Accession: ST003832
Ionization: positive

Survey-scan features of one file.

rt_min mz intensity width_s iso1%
7.41 127.076 4.9e5 15 -
7.41 173.082 2.6e5 15 -
7.41 144.096 2.2e5 13 -
7.41 142.096 1.2e5 13 -
7.41 233.135 1.2e5 17 -
7.41 630.189 9.6e4 13 -
7.41 129.092 9.0e4 12 -
7.41 648.200 8.8e4 15 -
7.41 615.175 7.1e4 7 -
7.41 114.072 5.2e4 10 -
7.41 539.166 5.1e4 7 -
7.41 190.102 4.8e4 10 -
7.41 529.138 4.6e4 7 -
7.44 156.075 3.3e5 13 -
7.44 453.173 1.3e5 13 -
7.44 161.092 6.0e4 33 -
7.44 385.156 5.5e4 16 -
7.44 231.124 5.5e4 21 -
7.44 343.233 5.2e4 10 -
7.46 296.097 1.5e5 24 -
7.46 286.061 9.1e4 20 -
7.46 153.066 8.6e4 23 -
7.46 324.092 6.1e4 33 -
7.49 265.103 1.3e5 23 -
7.49 137.071 9.4e4 26 -
7.49 301.032 9.4e4 23 -
7.49 481.147 6.4e4 20 -
7.49 389.031 5.7e4 20 -
7.49 450.170 4.8e4 9 -
7.51 389.118 3.1e5 21 32
7.51 171.077 2.9e5 17 -
7.51 197.045 1.5e5 21 -
7.51 207.124 5.9e4 52 -
7.51 263.091 5.8e4 18 -
7.51 192.038 5.2e4 27 -
7.51 304.150 5.2e4 27 -
7.51 209.044 4.6e4 8 -
7.51 235.038 4.4e4 10 -
7.54 399.146 4.7e5 20 -
7.54 115.039 2.8e5 23 -
7.54 786.163 1.5e5 15 38
7.54 448.058 9.9e4 42 -
7.54 201.051 5.0e4 15 -
7.54 215.103 4.6e4 39 -
7.54 184.108 4.4e4 15 -
7.56 138.076 2.0e5 42 -
7.56 148.097 1.6e5 15 -
7.56 451.136 1.5e5 15 -
7.56 250.988 6.1e4 58 -
7.56 499.067 5.3e4 24 -
7.56 496.146 5.3e4 17 -
7.56 130.086 4.3e4 33 -
7.59 227.055 1.1e5 21 -
7.59 160.097 1.1e5 20 -
7.59 367.049 1.1e5 24 -
7.59 289.072 8.3e4 20 -
7.59 235.101 4.7e4 26 -
7.59 500.082 4.5e4 9 -
7.61 308.134 3.3e5 24 16
7.61 366.139 1.7e5 24 -
7.61 386.168 1.3e5 15 -
7.61 380.155 9.8e4 18 -
7.61 280.136 7.6e4 15 -
7.61 275.074 6.4e4 45 -
7.61 492.097 6.3e4 12 -
7.61 227.076 6.1e4 24 -
7.61 142.086 5.2e4 35 -
7.61 246.108 5.1e4 23 -
7.61 326.084 4.5e4 21 -
7.61 270.108 4.4e4 8 -
7.61 162.120 4.2e4 8 -
7.64 331.138 1.9e5 21 -
7.64 351.103 1.4e5 15 -
7.64 178.159 5.9e4 70 -
7.64 123.097 4.6e4 20 -
7.64 210.112 4.6e4 12 -
7.66 217.082 4.9e5 20 -
7.66 464.081 2.1e5 42 -
7.66 177.062 1.8e5 11 -
7.66 319.063 1.2e5 38 -
7.66 188.092 1.0e5 17 -
7.66 377.088 9.0e4 60 -
7.66 170.081 8.8e4 20 -
7.66 208.093 8.1e4 12 -
7.66 130.061 6.0e4 60 -
7.66 85.028 5.0e4 32 -
7.69 253.103 3.2e5 29 -
7.69 325.124 1.7e5 24 -
7.69 459.126 1.6e5 43 -
7.69 235.129 8.2e4 15 -
7.69 147.092 5.7e4 45 -
7.69 160.133 5.2e4 26 -
7.71 364.116 2.9e5 14 14
7.71 204.098 1.3e5 18 -
7.71 119.034 7.8e4 26 -
7.71 537.166 4.6e4 36 -
7.71 353.119 4.4e4 18 -
7.71 245.076 4.3e4 14 -
7.74 302.136 6.4e4 12 -
7.74 129.066 6.2e4 36 -
